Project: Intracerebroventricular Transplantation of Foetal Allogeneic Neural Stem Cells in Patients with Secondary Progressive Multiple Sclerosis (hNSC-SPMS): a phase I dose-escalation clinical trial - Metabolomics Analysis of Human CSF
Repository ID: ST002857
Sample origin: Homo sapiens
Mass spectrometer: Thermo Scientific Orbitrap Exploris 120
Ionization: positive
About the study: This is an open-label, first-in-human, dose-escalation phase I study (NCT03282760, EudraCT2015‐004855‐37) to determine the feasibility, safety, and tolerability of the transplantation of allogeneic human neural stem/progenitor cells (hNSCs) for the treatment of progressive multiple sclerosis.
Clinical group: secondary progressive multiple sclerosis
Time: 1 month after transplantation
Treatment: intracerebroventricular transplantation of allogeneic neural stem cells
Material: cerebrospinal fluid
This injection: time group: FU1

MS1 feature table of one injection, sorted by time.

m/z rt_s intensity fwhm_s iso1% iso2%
891.5125 238 2.3e5 1 - -
140.0683 238 2.1e5 18 - -
102.0096 238 1.2e5 16 - -
835.1686 238 9.4e4 2 - -
89.0109 238 7.1e4 3 - -
82.0223 238 6.2e4 5 - -
954.9775 238 1.9e5 2 - -
112.5198 238 3.3e5 7 - -
891.7801 238 9.9e4 5 - -
835.0440 238 8.3e4 3 - -
703.2147 238 5.7e4 23 - -
114.5167 239 9.9e4 9 - -
119.0294 239 9.4e4 4 - -
98.0162 239 7.5e4 6 - -
247.9434 239 5.8e4 8 - -
576.1062 239 5.5e4 8 - -
785.8052 239 5.4e4 2 - -
159.1128 239 4.7e4 2 - -
411.0938 239 7.4e4 13 - -
891.9140 239 4.9e4 2 - -
836.1060 239 1.6e5 2 - -
536.1658 239 1.0e5 14 45 -
890.8471 240 5.5e4 2 - -
891.7142 240 1.3e5 2 - -
890.6471 240 7.9e4 2 - -
503.1079 240 6.5e4 18 - -
835.7297 240 1.1e5 2 - -
955.5504 240 6.7e4 2 - -
91.0087 240 6.2e4 2 - -
226.9515 240 4.6e4 4 - -
890.3796 241 9.2e4 3 - -
557.1733 241 6.8e4 11 - -
835.6100 241 6.7e4 2 - -
890.3119 241 5.0e4 3 - -
390.1117 241 4.7e4 4 - -
145.0353 242 2.6e5 29 - -
93.0042 242 1.5e5 17 - -
142.9620 242 4.7e4 4 - -
261.4652 243 5.7e4 3 - -
174.9567 244 4.6e4 13 - -
373.1047 244 7.6e4 14 - -
94.0033 244 7.7e4 8 - -
555.1764 244 2.7e5 39 - -
173.9886 246 6.6e4 17 - -
147.9705 247 5.7e4 5 - -
227.9828 247 8.6e4 30 - -
197.9925 251 4.9e4 20 - -
94.5469 252 4.7e4 11 - -
101.0117 252 4.6e4 4 - -
112.5197 255 9.6e4 4 - -
91.0060 255 1.4e5 35 - -
112.5197 257 9.4e4 2 - -
112.5197 259 8.6e4 3 - -
112.5197 262 7.7e4 2 - -
112.5198 265 6.7e4 12 - -
90.0085 271 1.3e5 4 - -
110.5219 272 1.2e5 3 - -
99.0138 274 2.6e5 3 - -
99.0138 277 2.3e5 2 - -
90.0085 277 1.1e5 4 - -
373.1045 278 6.4e4 28 - -
99.0138 278 2.0e5 2 - -
99.0138 281 2.0e5 1 - -
110.5219 281 9.1e4 8 - -
90.0085 282 1.1e5 4 - -
99.0138 283 2.0e5 2 - -
90.0085 285 1.2e5 2 - -
99.0138 285 1.8e5 2 - -
90.0084 286 9.1e4 1 - -
99.0138 287 1.9e5 2 - -
112.5196 287 4.6e4 3 - -
90.0084 288 8.0e4 1 - -
110.5219 288 7.3e4 4 - -
90.0084 290 8.3e4 3 - -
90.0085 291 9.4e4 3 - -
99.0138 292 1.6e5 3 - -
110.5218 294 5.9e4 3 - -
90.0085 296 8.9e4 4 - -
266.8835 298 3.0e5 1 - -
258.8866 298 9.8e4 1 - -
292.8769 298 7.0e4 1 - -
282.9104 298 6.3e4 2 - -
259.8942 298 5.1e4 2 - -
